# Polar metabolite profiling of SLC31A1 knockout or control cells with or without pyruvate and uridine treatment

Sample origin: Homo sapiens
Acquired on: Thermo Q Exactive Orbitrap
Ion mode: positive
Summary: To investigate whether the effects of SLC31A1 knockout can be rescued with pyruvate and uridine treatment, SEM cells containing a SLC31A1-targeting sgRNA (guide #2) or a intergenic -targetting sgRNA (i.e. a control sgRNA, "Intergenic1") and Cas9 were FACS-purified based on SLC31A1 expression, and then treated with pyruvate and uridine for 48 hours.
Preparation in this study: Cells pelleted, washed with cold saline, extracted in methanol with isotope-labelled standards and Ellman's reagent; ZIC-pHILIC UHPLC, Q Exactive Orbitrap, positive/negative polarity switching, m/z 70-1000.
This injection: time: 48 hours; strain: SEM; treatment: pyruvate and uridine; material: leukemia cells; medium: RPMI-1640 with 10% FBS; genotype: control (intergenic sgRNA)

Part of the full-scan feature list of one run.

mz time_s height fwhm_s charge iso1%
549.869 1082 3.3e5 13 - -
625.783 1082 2.4e5 7 - -
550.838 1082 2.1e5 19 - -
837.718 1082 1.1e5 13 - -
824.760 1083 2.2e5 22 - -
115.123 1083 1.5e5 57 - -
128.971 1085 2.6e5 25 - -
234.823 1085 2.5e5 32 - -
168.939 1085 1.9e5 10 - -
226.180 1085 1.6e5 117 - -
136.062 1086 2.6e5 196 - -
123.055 1086 2.4e5 64 - -
484.894 1086 1.8e5 12 - -
235.011 1086 1.8e5 10 - -
186.944 1086 1.6e5 21 - -
79.646 1086 6.9e4 7 - -
180.964 1087 2.8e5 47 - -
414.005 1087 1.6e5 119 - -
90.055 1087 6.4e4 19 - -
129.138 1089 3.6e5 86 - -
173.201 1089 1.8e5 120 - -
118.086 1090 3.7e5 175 - -
327.007 1090 9.1e4 9 - -
312.907 1090 8.6e4 9 - -
141.139 1090 7.6e4 111 - -
75.055 1090 6.2e4 13 - -
630.780 1092 2.5e5 15 - -
735.803 1092 8.6e4 6 - -
883.756 1092 6.5e4 6 - -
452.320 1092 6.5e4 43 - -
608.802 1093 2.8e5 12 - -
648.817 1093 2.5e5 15 - -
436.839 1093 1.6e5 12 - -
838.757 1093 1.5e5 9 - -
922.745 1093 1.2e5 10 - -
464.817 1093 9.7e4 13 - -
984.743 1093 9.0e4 9 - -
860.741 1093 7.0e4 9 - -
251.185 1093 6.5e4 110 - -
780.711 1093 5.9e4 32 - -
842.703 1093 5.5e4 6 - -
268.895 1093 4.2e4 12 - -
542.857 1095 3.9e5 15 - -
670.800 1095 3.2e5 13 - -
586.819 1095 3.0e5 13 - -
608.776 1095 2.3e5 12 - -
732.799 1095 2.1e5 10 - -
714.762 1095 1.9e5 10 - -
674.740 1095 1.8e5 13 - -
652.763 1095 1.8e5 13 - -
754.776 1095 1.4e5 10 - -
816.780 1095 1.3e5 10 - -
710.816 1095 1.2e5 13 - -
626.834 1095 1.2e5 15 - -
146.931 1095 1.2e5 6 - -
798.742 1095 1.2e5 9 - -
900.762 1095 9.6e4 10 - -
776.758 1095 8.5e4 10 - -
90.091 1095 8.0e4 22 - -
75.100 1095 7.9e4 18 - -
202.180 1095 6.1e4 107 - -
442.835 1095 5.1e4 10 - -
458.874 1095 4.9e4 24 - -
502.838 1096 3.8e5 16 - -
524.820 1096 3.2e5 15 - -
564.836 1096 2.8e5 15 - -
692.778 1096 2.5e5 10 - -
144.921 1096 1.9e5 9 - -
736.744 1096 1.1e5 10 - -
195.123 1096 1.0e5 119 - -
938.720 1096 1.0e5 12 - -
944.722 1096 8.7e4 9 - -
146.081 1096 7.3e4 110 - -
504.811 1096 6.6e4 9 - -
157.133 1096 6.2e4 108 - -
714.734 1096 6.0e4 10 - -
420.853 1096 5.3e4 18 - -
794.797 1096 5.2e4 13 - -
144.921 1098 2.8e5 9 - -
546.803 1098 2.5e5 13 - -
330.876 1098 2.4e5 15 - -
686.770 1098 1.9e5 12 - -
124.087 1098 1.9e5 178 - -
646.754 1098 1.4e5 12 - -
668.737 1098 9.9e4 12 - -
820.727 1098 9.8e4 10 - -
374.891 1098 9.3e4 16 - -
158.165 1098 9.2e4 117 - -
690.715 1098 8.6e4 12 - -
832.754 1098 5.7e4 14 - -
314.890 1098 5.0e4 20 - -
726.789 1098 4.9e4 23 - -
752.715 1098 4.7e4 44 - -
239.148 1098 4.6e4 105 - -
586.755 1098 4.2e4 14 - -
438.857 1098 3.9e4 9 - -
84.044 1098 3.8e4 15 - -
482.854 1098 3.3e4 11 - -
228.232 1098 3.3e4 104 - -
371.314 1098 3.1e4 85 - -
228.909 1099 3.7e5 20 - -
584.756 1099 2.4e5 14 - -
144.932 1099 2.0e5 14 - -
624.772 1099 1.5e5 14 - -
562.773 1099 1.4e5 14 - -
144.880 1099 1.2e5 20 - -
730.737 1099 1.2e5 11 - -
602.794 1099 1.1e5 27 - -
770.750 1099 1.1e5 11 - -
199.180 1099 1.0e5 114 - -
346.849 1099 8.3e4 15 - -
130.159 1099 6.7e4 107 - -
122.945 1099 6.4e4 23 - -
113.071 1099 4.8e4 107 - -
208.154 1099 3.8e4 105 - -
247.166 1099 3.5e4 10 - -
273.167 1099 3.3e4 24 - -
518.786 1101 2.8e5 14 - -
456.811 1101 2.3e5 24 - -
558.828 1101 2.2e5 20 - -
518.811 1101 1.7e5 26 - -
580.810 1101 1.7e5 18 - -
540.794 1101 1.5e5 18 - -
290.910 1101 1.0e5 24 - -
624.746 1101 9.7e4 11 - -
748.768 1101 9.2e4 20 - -
854.732 1101 7.8e4 12 - -
226.910 1101 5.7e4 18 - -
452.814 1101 5.6e4 17 - -
137.071 1101 5.2e4 105 - -
101.060 1101 4.7e4 110 - -
167.154 1101 4.1e4 104 - -
270.900 1101 3.4e4 12 - -
144.922 1102 3.0e5 14 - -
434.828 1102 2.9e5 24 - -
144.922 1102 2.8e5 18 - -
496.830 1102 2.4e5 21 - -
412.846 1102 2.3e5 20 - -
144.882 1102 1.2e5 15 - -
414.819 1102 1.1e5 20 - -
144.982 1102 9.3e4 113 - -
144.975 1102 9.0e4 15 - -
642.809 1102 8.5e4 15 - -
786.726 1102 7.5e4 23 - -
724.728 1102 6.8e4 29 - -
916.737 1102 5.8e4 11 - -
315.174 1102 5.5e4 110 - -
932.712 1102 5.4e4 18 - -
954.687 1102 5.2e4 12 - -
136.022 1102 4.5e4 107 - -
700.681 1102 4.4e4 23 - -
458.809 1102 4.3e4 26 - -
434.333 1102 4.2e4 14 - -
328.865 1104 3.0e5 21 - -
664.792 1104 1.6e5 21 - -
240.886 1104 1.5e5 24 - -
600.730 1104 1.4e5 30 - -
284.875 1104 1.3e5 18 - -
144.973 1104 1.2e5 23 - -
160.894 1104 1.0e5 9 - -
480.791 1104 8.6e4 17 - -
708.752 1104 8.4e4 17 - -
684.708 1104 6.9e4 27 - -
213.160 1104 6.5e4 110 - -
746.711 1104 6.3e4 29 - -
706.690 1104 6.2e4 30 - -
870.707 1104 6.0e4 17 - -
160.955 1104 5.4e4 18 - -
886.681 1104 4.6e4 23 - -
498.829 1104 4.2e4 27 - -
474.847 1104 4.2e4 20 - -
186.924 1104 4.0e4 9 - -
414.845 1104 4.0e4 26 - -
290.268 1104 3.7e4 38 - -
830.692 1104 3.6e4 38 - -
80.954 1105 2.8e5 27 - -
596.785 1105 1.5e5 20 - -
512.804 1105 1.4e5 18 - -
534.761 1105 1.4e5 26 - -
680.761 1105 1.2e5 23 - -
702.745 1105 1.2e5 24 - -
196.938 1105 1.0e5 32 - -
160.908 1105 9.4e4 18 - -
616.701 1105 9.1e4 20 - -
556.765 1105 8.7e4 26 - -
352.844 1105 7.8e4 17 - -
496.765 1105 6.8e4 18 - -
368.818 1105 6.1e4 18 - -
178.123 1105 5.9e4 107 - -
640.720 1105 5.4e4 15 - -
141.066 1105 5.4e4 110 - -
222.917 1105 5.1e4 18 - -
656.694 1105 4.9e4 15 - -
742.764 1105 4.8e4 9 - -
446.767 1105 4.4e4 15 - -
808.708 1105 4.4e4 34 - -
330.863 1105 4.3e4 20 - -
138.055 1105 4.0e4 107 - -
775.735 1105 3.7e4 6 - -
430.819 1105 3.6e4 11 - -
238.891 1105 3.4e4 21 - -
479.796 1105 3.4e4 12 - -
494.767 1107 3.2e5 23 - -
324.829 1107 1.9e5 18 - -
244.883 1107 1.7e5 20 - -
450.803 1107 1.7e5 20 - -
534.786 1107 9.5e4 21 - -
662.730 1107 9.3e4 27 - -
612.755 1107 8.4e4 17 - -
640.746 1107 7.4e4 27 - -
120.065 1107 6.8e4 116 - -
768.690 1107 5.9e4 20 - -
340.802 1107 5.9e4 21 - -
149.071 1107 5.6e4 105 - -
656.721 1107 5.6e4 18 - -
444.794 1107 4.5e4 17 - -
460.743 1107 4.0e4 17 - -
490.822 1107 3.5e4 15 - -
825.716 1107 3.4e4 15 - -
79.990 1107 3.1e4 14 - -
126.055 1107 3.1e4 96 - -
250.051 1107 3.1e4 29 - -
262.855 1107 3.1e4 17 - -
824.682 1107 3.1e4 20 - -
331.001 1107 2.8e4 57 - -
202.892 1108 2.8e5 21 - -
366.820 1108 2.5e5 20 - -
96.928 1108 2.4e5 20 - -
404.776 1108 1.8e5 15 - -
444.769 1108 1.5e5 18 - -
574.802 1108 1.4e5 18 - -
428.819 1108 1.3e5 17 - -
472.785 1108 1.3e5 23 - -
344.838 1108 1.3e5 17 - -
260.857 1108 1.3e5 15 - -
203.223 1108 1.3e5 119 - -
390.800 1108 1.2e5 20 - -
382.794 1108 1.1e5 15 - -
430.792 1108 9.3e4 21 - -
618.763 1108 9.2e4 23 - -
164.897 1108 9.1e4 21 - -
528.778 1108 7.3e4 12 - -
634.737 1108 6.4e4 15 - -
306.882 1108 6.2e4 18 - -
740.702 1108 5.9e4 21 - -
526.715 1108 5.7e4 18 - -
138.919 1108 5.6e4 20 - -
550.760 1108 5.5e4 15 - -
864.699 1108 4.8e4 12 - -
762.680 1108 4.1e4 20 - -
147.055 1108 4.0e4 95 - -
186.196 1108 3.9e4 41 - -
694.673 1108 3.6e4 12 - -
429.238 1108 3.4e4 24 - -
691.752 1108 2.9e4 9 - -
778.655 1108 2.7e4 12 - -
212.912 1108 2.7e4 17 - -
346.837 1108 2.7e4 17 - -
338.804 1110 2.1e5 18 - -
510.741 1110 1.9e5 20 - -
160.896 1110 1.0e5 9 - -
218.866 1110 9.3e4 18 - -
578.748 1110 8.2e4 24 - -
466.776 1110 8.1e4 12 - -
590.777 1110 6.9e4 15 - -
488.759 1110 6.7e4 20 - -
268.870 1110 5.7e4 17 - -
180.871 1110 5.1e4 12 - -
594.723 1110 5.1e4 15 - -
512.739 1110 5.1e4 18 - -
399.249 1110 5.1e4 105 - -
160.846 1110 4.9e4 21 - -
734.693 1110 3.7e4 18 - -
722.664 1110 3.6e4 23 - -
650.712 1110 3.6e4 14 - -
560.827 1110 3.3e4 23 - -
160.060 1110 3.2e4 95 - -
132.102 1110 3.1e4 18 - -
158.081 1110 3.1e4 92 - -
452.800 1110 3.0e4 12 - -
246.881 1110 2.7e4 12 - -
298.812 1111 2.8e5 15 - -
172.152 1111 9.8e4 113 - -
718.719 1111 8.6e4 18 - -
279.158 1111 8.4e4 107 - -
550.735 1111 7.5e4 23 - -
696.736 1111 6.8e4 15 - -
406.774 1111 5.4e4 15 - -
212.212 1111 5.2e4 92 - -
360.813 1111 4.6e4 9 - -
852.672 1111 4.1e4 20 - -
902.656 1111 3.7e4 14 - -
672.695 1111 3.2e4 12 - -
628.728 1111 3.2e4 12 - -
128.034 1111 3.1e4 92 - -
618.699 1111 2.8e4 14 - -
300.810 1113 7.6e4 17 - -
156.945 1113 7.6e4 37 - -
678.699 1113 7.0e4 18 - -
818.674 1113 4.3e4 18 - -
420.750 1113 4.1e4 11 - -
279.093 1113 3.6e4 43 - -
322.857 1113 3.4e4 15 - -
172.116 1113 2.9e4 96 - -
794.712 1113 2.8e4 8 - -
155.081 1115 6.8e4 110 - -
712.709 1115 3.7e4 15 - -
784.662 1115 3.1e4 20 - -
738.638 1115 2.7e4 14 - -
144.923 1116 1.2e5 17 - -
202.918 1116 5.0e4 34 - -
161.071 1116 2.8e4 92 - -
152.071 1118 3.0e4 87 - -
115.050 1119 3.9e4 77 - -
130.142 1119 3.1e4 54 - -
143.082 1121 3.5e4 50 - -
854.733 1122 3.8e4 36 - -
916.737 1122 3.1e4 42 - -
128.949 1125 8.7e4 29 - -
154.044 1125 5.5e4 110 - -
464.817 1125 3.4e4 36 - -
139.087 1125 3.3e4 96 - -
124.039 1125 2.9e4 92 - -
836.696 1127 3.0e4 36 - -
114.055 1128 3.4e4 95 - -
938.721 1130 3.1e4 26 - -
780.705 1130 2.8e4 26 - -
154.061 1130 2.7e4 83 - -
692.778 1131 6.4e4 31 - -
217.107 1131 3.0e4 84 - -
652.764 1133 5.7e4 31 - -
135.102 1133 2.9e4 93 - -
486.864 1135 7.4e4 34 - -
654.826 1135 5.9e4 28 - -
838.758 1135 3.9e4 22 - -
804.755 1135 3.4e4 26 - -
160.016 1135 3.2e4 54 - -
114.066 1135 2.8e4 86 - -
380.873 1136 3.7e5 31 - -
402.881 1136 1.3e5 37 - -
486.838 1136 1.3e5 30 - -
592.827 1136 4.6e4 28 - -
632.843 1136 4.3e4 30 - -
716.824 1136 4.1e4 25 - -
206.943 1136 3.3e4 51 - -
446.845 1138 2.6e5 28 - -
568.781 1138 1.4e5 36 - -
552.811 1138 1.0e5 25 - -
570.844 1138 7.1e4 28 - -
636.790 1138 4.5e4 23 - -
698.787 1138 4.3e4 23 - -
798.744 1138 3.7e4 33 - -
922.746 1138 3.6e4 28 - -
820.728 1138 3.0e4 37 - -
676.804 1139 4.9e4 25 - -
530.829 1139 4.7e4 26 - -
754.777 1139 3.8e4 34 - -
228.195 1141 1.3e5 120 - -
424.863 1141 1.2e5 31 - -
508.846 1141 5.8e4 26 - -
674.741 1141 5.2e4 31 - -
548.866 1141 4.6e4 31 - -
614.806 1141 4.5e4 26 - -
286.928 1141 4.0e4 44 - -
592.801 1141 3.9e4 22 - -
159.186 1141 3.0e4 93 - -
720.773 1141 3.0e4 28 - -
230.140 1141 2.8e4 99 - -
658.772 1142 3.9e4 26 - -
900.764 1142 3.1e4 26 - -
816.781 1145 3.7e4 34 - -
191.128 1147 1.0e5 121 - -
358.879 1149 2.8e4 36 - -
193.143 1153 2.8e4 92 - -
116.071 1156 3.0e4 102 - -
480.817 1156 2.8e4 50 - -
182.165 1160 3.6e4 102 - -
242.910 1164 4.4e4 48 - -
308.881 1164 4.2e4 52 - -
210.196 1164 3.4e4 104 - -
282.839 1166 8.8e4 28 - -
139.050 1166 4.4e4 107 - -
138.091 1166 4.3e4 105 - -
292.908 1166 4.0e4 72 - -
322.831 1167 8.0e4 28 - -
163.075 1172 3.0e4 89 - -
202.918 1174 5.8e4 45 - -
102.013 1174 3.4e4 63 - -
338.852 1177 3.1e4 27 - -
176.092 1178 3.3e4 99 - -
129.139 1181 3.1e5 20 - -
190.107 1181 3.8e4 93 - -
174.076 1181 3.7e4 96 - -
159.149 1185 4.3e4 105 - -
322.878 1185 2.8e4 52 - -
159.113 1185 2.8e4 86 - -
218.949 1186 8.1e4 53 - -
400.855 1186 3.8e4 28 - -
300.896 1186 3.2e4 42 - -
294.226 1186 3.0e4 87 - -
